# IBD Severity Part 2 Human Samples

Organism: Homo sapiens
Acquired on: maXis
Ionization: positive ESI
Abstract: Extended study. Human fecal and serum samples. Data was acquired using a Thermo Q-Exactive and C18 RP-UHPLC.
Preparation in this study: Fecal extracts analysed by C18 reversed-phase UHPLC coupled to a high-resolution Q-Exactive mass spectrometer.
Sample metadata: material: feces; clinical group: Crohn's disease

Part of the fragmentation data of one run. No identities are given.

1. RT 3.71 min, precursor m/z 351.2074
87.044 | 58
89.060 | 999
90.064 | 42
131.068 | 51
133.086 | 868
134.089 | 65
144.077 | 193
166.089 | 32
177.113 | 448
199.092 | 33
217.104 | 52
221.138 | 115
287.147 | 39
347.166 | 38

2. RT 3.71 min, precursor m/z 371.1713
89.058 | 254
111.041 | 999
120.045 | 319
125.018 | 335
129.050 | 281
133.085 | 232
155.067 | 208
193.063 | 478
195.060 | 421
219.084 | 221
233.073 | 416
251.085 | 613
277.095 | 240
326.151 | 243

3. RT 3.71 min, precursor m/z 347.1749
73.028 | 69
80.054 | 74
87.043 | 83
89.060 | 999
102.068 | 51
124.082 | 64
131.068 | 47
133.086 | 616
144.075 | 34
177.113 | 223
221.138 | 85

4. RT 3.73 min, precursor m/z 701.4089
359.183 | 999

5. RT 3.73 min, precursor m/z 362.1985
89.060 | 99
133.086 | 97
144.076 | 41
177.111 | 49
233.070 | 88
251.079 | 41
277.097 | 72
321.124 | 41
337.169 | 42
337.672 | 148
359.184 | 151
359.685 | 999
360.185 | 377
360.685 | 78

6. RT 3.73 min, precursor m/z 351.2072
87.044 | 41
89.060 | 999
90.063 | 41
122.064 | 32
131.070 | 50
133.086 | 848
134.089 | 56
144.077 | 177
166.089 | 70
177.112 | 423
217.105 | 39
221.139 | 101
287.146 | 31
347.169 | 32

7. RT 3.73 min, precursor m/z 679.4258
87.044 | 98
89.060 | 669
90.063 | 33
131.070 | 67
133.086 | 999
134.089 | 67
175.097 | 64
177.112 | 376
178.116 | 36
221.138 | 70

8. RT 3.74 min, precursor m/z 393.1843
163.027 | 239
189.043 | 314
207.054 | 311
233.070 | 919
251.080 | 638
277.097 | 649
321.125 | 192
326.149 | 234
348.160 | 541
348.662 | 162
362.192 | 726
362.692 | 183
370.174 | 999
370.675 | 497

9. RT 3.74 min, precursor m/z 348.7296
87.044 | 74
89.060 | 999
90.063 | 52
124.081 | 45
131.070 | 34
133.086 | 905
134.090 | 62
144.076 | 177
166.089 | 36
177.112 | 525
221.140 | 88
261.127 | 34
287.145 | 48
347.167 | 38

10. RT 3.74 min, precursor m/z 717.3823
715.375 | 999

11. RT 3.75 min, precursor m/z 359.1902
89.060 | 501
133.086 | 317
189.043 | 268
196.085 | 317
218.100 | 514
233.072 | 481
240.112 | 433
251.082 | 455
262.125 | 282
277.096 | 533
315.156 | 274
321.122 | 290
337.171 | 999
337.672 | 288

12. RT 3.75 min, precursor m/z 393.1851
189.044 | 135
207.053 | 107
233.070 | 627
251.082 | 340
277.097 | 532
326.149 | 242
348.160 | 546
348.662 | 201
359.182 | 133
362.190 | 675
362.693 | 166
370.173 | 999
370.675 | 294
371.175 | 214

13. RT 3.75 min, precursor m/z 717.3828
715.374 | 999

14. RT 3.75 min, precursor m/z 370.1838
89.059 | 999
90.062 | 208
99.988 | 130
102.068 | 157
124.080 | 148
133.086 | 760
147.037 | 190
177.114 | 276
195.042 | 144
250.951 | 139
283.103 | 133
288.983 | 168
326.171 | 144
370.181 | 144

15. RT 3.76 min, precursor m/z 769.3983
133.084 | 61
177.119 | 58
699.245 | 50
701.396 | 999
702.393 | 312
703.401 | 162

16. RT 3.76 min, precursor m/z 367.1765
73.029 | 126
87.044 | 164
89.060 | 999
103.039 | 131
131.071 | 94
133.085 | 551
137.035 | 173
155.048 | 120
159.049 | 114
168.056 | 262
177.112 | 272
181.062 | 184
203.075 | 101
225.089 | 101

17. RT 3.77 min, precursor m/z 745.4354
745.421 | 999
745.785 | 19
745.881 | 13

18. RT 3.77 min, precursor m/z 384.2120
89.060 | 129
133.086 | 112
177.112 | 60
359.686 | 131
381.196 | 268
381.698 | 999
382.199 | 344
382.700 | 94

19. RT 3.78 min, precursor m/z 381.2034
89.060 | 355
133.086 | 279
177.113 | 180
196.086 | 233
218.099 | 292
233.070 | 272
240.111 | 305
251.080 | 153
262.125 | 262
277.097 | 332
284.138 | 146
321.122 | 203
359.183 | 999
359.685 | 267

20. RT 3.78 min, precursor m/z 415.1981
189.043 | 136
207.054 | 133
233.070 | 356
251.081 | 290
277.097 | 338
303.112 | 91
348.160 | 214
370.173 | 343
370.675 | 146
384.205 | 689
384.706 | 143
392.186 | 999
392.689 | 328
393.190 | 102

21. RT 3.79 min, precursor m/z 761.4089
761.394 | 999

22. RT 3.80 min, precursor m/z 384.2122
89.060 | 167
133.086 | 165
177.111 | 103
359.685 | 136
381.194 | 231
381.697 | 999
382.199 | 367

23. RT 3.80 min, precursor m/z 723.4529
87.045 | 62
89.060 | 543
90.063 | 36
131.071 | 45
133.086 | 999
134.089 | 73
175.097 | 81
177.112 | 397
178.116 | 44
221.138 | 71
265.164 | 31
723.444 | 48

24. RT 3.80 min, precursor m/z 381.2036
89.059 | 683
133.086 | 703
177.113 | 496
196.088 | 284
218.099 | 464
233.069 | 306
240.112 | 587
251.081 | 358
262.125 | 361
277.097 | 467
284.137 | 214
321.123 | 266
359.183 | 999
359.686 | 415

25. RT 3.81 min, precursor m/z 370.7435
73.030 | 47
87.044 | 58
89.060 | 999
102.068 | 65
124.081 | 60
131.070 | 50
133.086 | 778
144.076 | 155
177.111 | 410
188.099 | 32
217.104 | 33
221.137 | 134
287.144 | 40
347.168 | 35

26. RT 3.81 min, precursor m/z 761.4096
89.058 | 31
133.087 | 58
759.397 | 999

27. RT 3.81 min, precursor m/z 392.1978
89.060 | 709
102.067 | 61
124.079 | 53
131.069 | 48
133.086 | 999
134.090 | 41
144.076 | 323
166.090 | 115
177.112 | 627
188.102 | 63
217.106 | 46
221.136 | 110
265.168 | 47
375.202 | 54

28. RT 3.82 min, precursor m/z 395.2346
87.044 | 53
89.060 | 944
90.063 | 46
122.063 | 46
131.070 | 46
133.086 | 999
134.089 | 72
144.077 | 392
166.090 | 152
177.112 | 611
178.116 | 57
188.104 | 54
221.138 | 184
331.173 | 45

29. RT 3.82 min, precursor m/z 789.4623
789.447 | 999
789.822 | 11
789.920 | 6

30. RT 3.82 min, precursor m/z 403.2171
89.059 | 772
133.086 | 671
144.076 | 330
177.112 | 395
196.086 | 211
218.099 | 307
233.070 | 191
240.111 | 363
262.126 | 379
277.097 | 311
284.138 | 245
321.123 | 172
381.197 | 999
381.698 | 360

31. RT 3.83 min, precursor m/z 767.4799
87.044 | 100
89.060 | 627
131.070 | 62
133.086 | 999
134.089 | 71
175.097 | 76
177.112 | 406
178.115 | 40
219.123 | 33
221.139 | 81
265.163 | 36
309.190 | 35

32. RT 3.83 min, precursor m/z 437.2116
189.044 | 89
233.070 | 209
251.081 | 175
277.096 | 255
348.162 | 85
370.174 | 147
392.187 | 374
392.689 | 157
403.209 | 103
406.217 | 762
406.719 | 247
414.199 | 999
414.702 | 434
415.202 | 113

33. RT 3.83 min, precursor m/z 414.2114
89.059 | 577
111.041 | 999
120.047 | 614
129.052 | 755
133.086 | 490
138.033 | 272
147.038 | 554
155.069 | 259
160.046 | 644
161.048 | 326
182.058 | 483
195.061 | 498
204.073 | 315
392.186 | 406

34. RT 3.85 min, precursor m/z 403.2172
89.059 | 795
133.085 | 720
144.076 | 271
166.089 | 230
177.112 | 370
196.087 | 186
218.098 | 255
221.137 | 206
240.113 | 359
262.126 | 310
277.097 | 367
284.138 | 267
381.195 | 999
381.696 | 382

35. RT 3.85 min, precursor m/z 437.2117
189.044 | 106
207.056 | 123
233.070 | 269
251.081 | 181
277.095 | 261
370.173 | 132
392.187 | 406
392.690 | 93
403.209 | 99
406.218 | 936
406.719 | 353
414.199 | 999
414.701 | 408
415.200 | 111

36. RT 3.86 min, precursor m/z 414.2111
80.052 | 71
87.044 | 84
89.059 | 935
102.068 | 98
111.042 | 73
131.071 | 85
133.086 | 999
144.077 | 487
166.090 | 179
177.113 | 412
188.104 | 85
195.064 | 71
221.139 | 203
392.186 | 136

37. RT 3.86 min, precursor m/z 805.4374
89.059 | 115
177.112 | 151
564.538 | 93
644.013 | 102
647.532 | 97
655.180 | 102
803.428 | 999

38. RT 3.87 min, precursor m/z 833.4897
833.472 | 999
833.858 | 5

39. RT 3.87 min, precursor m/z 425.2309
89.060 | 923
133.086 | 999
144.077 | 491
166.090 | 267
177.112 | 583
188.103 | 189
196.086 | 152
218.099 | 233
240.113 | 268
262.125 | 330
277.096 | 201
284.137 | 198
403.208 | 905
403.710 | 323

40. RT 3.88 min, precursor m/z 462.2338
189.043 | 45
207.053 | 49
233.069 | 104
251.080 | 80
277.096 | 93
392.185 | 74
414.199 | 114
414.702 | 83
428.231 | 999
428.732 | 493
429.232 | 111
436.212 | 384
436.715 | 317
437.217 | 91

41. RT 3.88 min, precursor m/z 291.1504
145.017 | 306
161.065 | 313
163.028 | 426
181.040 | 283
189.044 | 794
196.087 | 497
205.093 | 196
207.052 | 756
218.099 | 244
227.103 | 193
233.070 | 999
240.111 | 250
251.080 | 784
277.095 | 939

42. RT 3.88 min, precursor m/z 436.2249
89.060 | 588
111.042 | 527
120.047 | 384
129.053 | 719
133.086 | 375
138.033 | 372
147.037 | 756
160.045 | 999
182.059 | 753
195.060 | 422
204.072 | 335
277.097 | 253
414.202 | 422
436.221 | 450

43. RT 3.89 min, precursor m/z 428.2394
89.060 | 191
133.086 | 174
144.077 | 102
177.112 | 111
425.222 | 870
425.724 | 999
426.225 | 299

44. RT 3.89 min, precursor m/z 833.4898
133.086 | 999

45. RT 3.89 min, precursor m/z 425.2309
89.060 | 962
133.086 | 999
144.077 | 550
166.090 | 297
177.112 | 562
196.085 | 230
218.100 | 201
221.138 | 235
240.112 | 308
262.126 | 356
277.097 | 208
284.137 | 306
403.209 | 831
403.713 | 288

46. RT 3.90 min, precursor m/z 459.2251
233.071 | 126
251.080 | 147
277.095 | 180
303.113 | 64
392.189 | 91
414.198 | 329
414.700 | 112
415.206 | 59
425.217 | 61
428.231 | 999
428.731 | 315
436.212 | 916
436.715 | 376
437.217 | 138

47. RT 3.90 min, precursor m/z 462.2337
207.053 | 41
233.071 | 53
251.080 | 46
277.098 | 76
303.110 | 33
392.185 | 67
414.198 | 97
414.703 | 65
428.230 | 999
428.732 | 418
429.234 | 155
436.213 | 341
436.714 | 276
437.217 | 66

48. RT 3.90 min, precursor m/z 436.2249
87.044 | 48
89.059 | 703
102.068 | 49
122.064 | 41
133.086 | 999
134.088 | 52
144.078 | 308
146.093 | 40
166.089 | 169
177.112 | 410
188.102 | 47
221.139 | 126
414.196 | 47
436.221 | 50

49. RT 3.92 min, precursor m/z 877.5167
133.086 | 999

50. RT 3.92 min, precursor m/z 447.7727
89.060 | 754
133.086 | 999
144.077 | 578
166.090 | 382
177.112 | 593
188.103 | 226
210.117 | 88
218.099 | 129
221.138 | 168
240.112 | 162
262.125 | 151
284.138 | 138
425.223 | 472
425.723 | 191

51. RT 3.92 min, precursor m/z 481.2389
207.055 | 41
233.070 | 98
251.081 | 71
277.097 | 82
348.159 | 51
414.200 | 84
436.213 | 225
436.715 | 106
450.243 | 882
450.745 | 281
451.246 | 69
458.226 | 999
458.727 | 513
459.228 | 136

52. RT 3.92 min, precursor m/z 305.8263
145.018 | 308
161.064 | 195
163.029 | 316
174.071 | 253
189.044 | 501
196.085 | 363
207.056 | 384
218.100 | 321
233.068 | 999
240.111 | 262
251.079 | 617
262.126 | 194
277.096 | 896
293.143 | 190

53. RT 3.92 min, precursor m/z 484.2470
233.070 | 55
251.081 | 40
277.095 | 71
414.201 | 39
436.212 | 104
436.716 | 61
450.244 | 999
450.746 | 428
451.245 | 131
451.746 | 43
458.225 | 362
458.727 | 286
459.226 | 74
459.729 | 33

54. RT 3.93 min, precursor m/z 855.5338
87.044 | 121
89.060 | 624
90.063 | 72
117.091 | 37
131.069 | 114
133.086 | 999
134.089 | 79
175.097 | 43
177.112 | 485
221.139 | 154
309.193 | 36
397.251 | 30
441.272 | 40

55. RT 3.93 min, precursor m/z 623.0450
289.944 | 74
331.955 | 67
351.963 | 51
393.970 | 167
413.980 | 114
415.974 | 94
455.983 | 115
457.983 | 53
475.995 | 167
477.991 | 239
478.972 | 45
540.005 | 999
541.007 | 92
558.013 | 298

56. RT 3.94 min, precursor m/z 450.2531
89.060 | 137
133.086 | 131
144.076 | 80
177.112 | 74
447.235 | 999
447.736 | 715
448.238 | 225

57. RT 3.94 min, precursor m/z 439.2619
89.060 | 793
122.063 | 42
131.071 | 41
133.086 | 999
134.089 | 64
144.077 | 507
166.089 | 275
177.112 | 554
178.115 | 57
188.103 | 130
210.116 | 51
221.138 | 167
265.164 | 42
287.148 | 40

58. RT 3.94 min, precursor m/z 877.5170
877.499 | 999

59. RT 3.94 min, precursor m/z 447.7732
89.060 | 777
131.070 | 103
133.086 | 999
144.076 | 459
166.090 | 454
177.111 | 623
188.102 | 220
221.139 | 249
240.111 | 161
262.123 | 158
277.097 | 168
284.137 | 141
425.222 | 363
425.723 | 218

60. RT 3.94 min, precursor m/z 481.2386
233.071 | 95
251.081 | 114
277.097 | 152
348.160 | 51
370.176 | 59
414.199 | 62
436.212 | 230
436.716 | 95
450.245 | 999
450.745 | 396
451.248 | 90
458.225 | 870
458.730 | 369
459.228 | 115

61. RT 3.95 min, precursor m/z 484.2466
233.071 | 44
251.079 | 42
277.098 | 77
436.209 | 72
436.718 | 72
450.243 | 999
450.745 | 413
451.244 | 123
451.745 | 32
458.226 | 414
458.729 | 268
459.227 | 105
459.725 | 34

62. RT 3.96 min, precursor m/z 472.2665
89.060 | 98
133.086 | 135
144.077 | 97
469.248 | 999
469.750 | 691
470.251 | 217

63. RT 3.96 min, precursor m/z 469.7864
89.060 | 686
133.086 | 999
134.090 | 116
144.077 | 697
166.090 | 508
177.112 | 601
178.115 | 89
188.104 | 270
210.117 | 155
221.138 | 265
240.113 | 86
262.125 | 158
447.237 | 296
447.734 | 120

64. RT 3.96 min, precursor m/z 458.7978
87.044 | 40
89.060 | 827
122.064 | 53
131.070 | 45
133.086 | 999
134.089 | 53
144.077 | 584
166.090 | 288
177.112 | 592
188.103 | 127
210.117 | 42
221.139 | 215
265.165 | 42
457.235 | 126

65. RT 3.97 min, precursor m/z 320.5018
161.064 | 369
163.027 | 250
174.073 | 373
189.043 | 601
196.084 | 335
207.055 | 724
218.098 | 460
233.070 | 999
234.075 | 193
240.111 | 597
251.079 | 754
262.125 | 246
277.097 | 945
303.112 | 289

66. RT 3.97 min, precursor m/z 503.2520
233.070 | 58
251.079 | 54
277.096 | 80
436.214 | 72
458.227 | 192
458.729 | 94
469.250 | 49
472.257 | 908
472.758 | 325
473.259 | 92
480.239 | 999
480.741 | 470
481.243 | 160
482.240 | 45

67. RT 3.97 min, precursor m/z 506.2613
233.068 | 52
251.080 | 33
277.096 | 44
458.227 | 67
458.730 | 40
472.257 | 999
472.759 | 528
473.258 | 156
480.239 | 392
480.740 | 280
481.242 | 86

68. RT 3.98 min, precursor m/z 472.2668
89.060 | 165
133.086 | 203
144.077 | 119
177.112 | 142
469.249 | 999
469.750 | 696
470.251 | 254

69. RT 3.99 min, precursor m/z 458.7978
89.060 | 866
131.071 | 55
133.086 | 999
134.089 | 62
144.077 | 599
155.100 | 59
166.090 | 260
177.112 | 564
178.116 | 53
188.103 | 155
221.138 | 248
265.164 | 62
283.171 | 53
457.234 | 246

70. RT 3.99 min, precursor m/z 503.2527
133.084 | 104
251.081 | 68
349.086 | 60
458.226 | 155
469.249 | 70
472.256 | 924
472.761 | 401
473.258 | 58
480.238 | 999
480.740 | 506
481.244 | 104
482.245 | 55
482.735 | 51
503.257 | 113

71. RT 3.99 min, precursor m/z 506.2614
133.087 | 62
195.061 | 48
207.055 | 59
251.079 | 49
277.090 | 68
458.226 | 48
472.256 | 999
472.755 | 364
473.258 | 75
480.238 | 367
480.741 | 205
481.240 | 90
503.258 | 57
503.758 | 49

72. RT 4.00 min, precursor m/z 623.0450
269.937 | 53
331.953 | 92
351.959 | 92
353.955 | 58
393.972 | 132
413.976 | 104
415.973 | 156
455.988 | 272
457.978 | 62
475.991 | 221
477.988 | 385
540.005 | 999
541.010 | 143
558.013 | 339

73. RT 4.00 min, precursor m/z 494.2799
89.059 | 108
133.086 | 147
144.077 | 120
491.261 | 999
491.763 | 686
492.264 | 249

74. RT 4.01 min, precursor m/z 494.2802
89.060 | 119
133.086 | 154
491.261 | 999
491.764 | 660
492.264 | 243

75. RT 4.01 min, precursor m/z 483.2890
89.060 | 746
90.063 | 49
122.063 | 63
131.070 | 46
133.086 | 999
134.089 | 79
144.077 | 599
166.090 | 394
177.112 | 554
188.103 | 201
210.116 | 91
221.139 | 200
232.128 | 48
265.165 | 63

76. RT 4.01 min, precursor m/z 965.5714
133.084 | 999
961.592 | 581

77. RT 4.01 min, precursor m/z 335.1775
89.059 | 249
145.019 | 198
161.065 | 381
174.072 | 440
189.042 | 437
196.086 | 284
207.056 | 524
218.099 | 473
233.070 | 671
240.110 | 339
251.081 | 999
262.125 | 467
277.094 | 816
321.121 | 631

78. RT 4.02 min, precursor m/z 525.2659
233.071 | 55
251.083 | 40
277.101 | 44
458.225 | 40
480.241 | 129
480.737 | 62
491.261 | 56
494.271 | 979
494.772 | 428
495.275 | 90
502.252 | 999
502.755 | 458
503.254 | 171
504.254 | 56

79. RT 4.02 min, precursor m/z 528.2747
277.095 | 30
480.241 | 83
480.740 | 37
494.269 | 999
494.772 | 454
495.272 | 134
495.772 | 39
502.251 | 396
502.753 | 272
503.256 | 112

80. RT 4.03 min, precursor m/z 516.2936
89.060 | 179
133.086 | 186
144.076 | 127
513.274 | 999
513.776 | 727
514.279 | 294

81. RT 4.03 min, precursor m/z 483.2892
80.056 | 60
89.060 | 836
133.085 | 999
134.091 | 89
144.077 | 552
166.089 | 531
177.112 | 572
178.118 | 100
188.104 | 204
210.118 | 86
221.140 | 177
222.140 | 85
232.136 | 59
481.265 | 97

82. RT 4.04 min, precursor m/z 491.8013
73.029 | 94
80.054 | 123
87.044 | 93
89.060 | 731
102.067 | 329
111.073 | 56
124.081 | 360
133.086 | 999
134.089 | 39
146.094 | 104
155.099 | 141
175.096 | 52
177.112 | 370
221.138 | 83

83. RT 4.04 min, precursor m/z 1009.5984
89.059 | 541
134.087 | 500
1005.626 | 999

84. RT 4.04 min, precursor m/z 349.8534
161.067 | 216
174.074 | 481
189.044 | 343
196.085 | 644
207.053 | 511
218.099 | 489
233.070 | 999
240.112 | 613
251.080 | 664
262.125 | 625
277.096 | 836
284.138 | 307
303.113 | 240
321.122 | 323

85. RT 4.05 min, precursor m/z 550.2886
251.081 | 30
502.252 | 45
502.755 | 31
516.283 | 999
516.784 | 544
517.288 | 160
517.791 | 31
524.265 | 427
524.766 | 290
525.270 | 144

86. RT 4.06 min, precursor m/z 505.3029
89.059 | 568
133.086 | 999
134.090 | 49
144.077 | 694
166.090 | 455
177.112 | 567
188.103 | 234
199.095 | 47
210.116 | 103
221.138 | 160
232.128 | 71
265.162 | 73
331.171 | 50
375.196 | 43

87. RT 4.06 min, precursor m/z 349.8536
89.059 | 312
161.065 | 522
174.070 | 658
188.919 | 303
196.085 | 520
207.054 | 540
218.099 | 569
227.102 | 277
233.070 | 323
240.113 | 857
251.081 | 999
277.094 | 791
321.115 | 387
347.140 | 346

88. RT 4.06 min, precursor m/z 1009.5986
306.187 | 746
898.632 | 999

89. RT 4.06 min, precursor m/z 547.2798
133.086 | 82
155.067 | 105
277.099 | 61
480.240 | 75
502.258 | 74
502.753 | 67
513.276 | 63
516.286 | 999
516.784 | 363
517.284 | 102
524.266 | 937
524.766 | 493
525.267 | 84
547.282 | 174

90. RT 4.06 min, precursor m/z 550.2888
233.071 | 74
251.083 | 47
283.176 | 46
339.650 | 46
502.264 | 74
516.283 | 999
516.782 | 695
517.285 | 272
524.264 | 572
524.765 | 322
525.261 | 72
547.278 | 61
547.597 | 40
547.786 | 149

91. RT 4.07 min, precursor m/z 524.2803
87.044 | 60
89.060 | 605
131.070 | 65
133.086 | 999
134.089 | 64
144.077 | 599
166.090 | 416
177.112 | 508
188.103 | 277
210.116 | 118
221.139 | 193
232.129 | 56
265.166 | 48
283.176 | 52
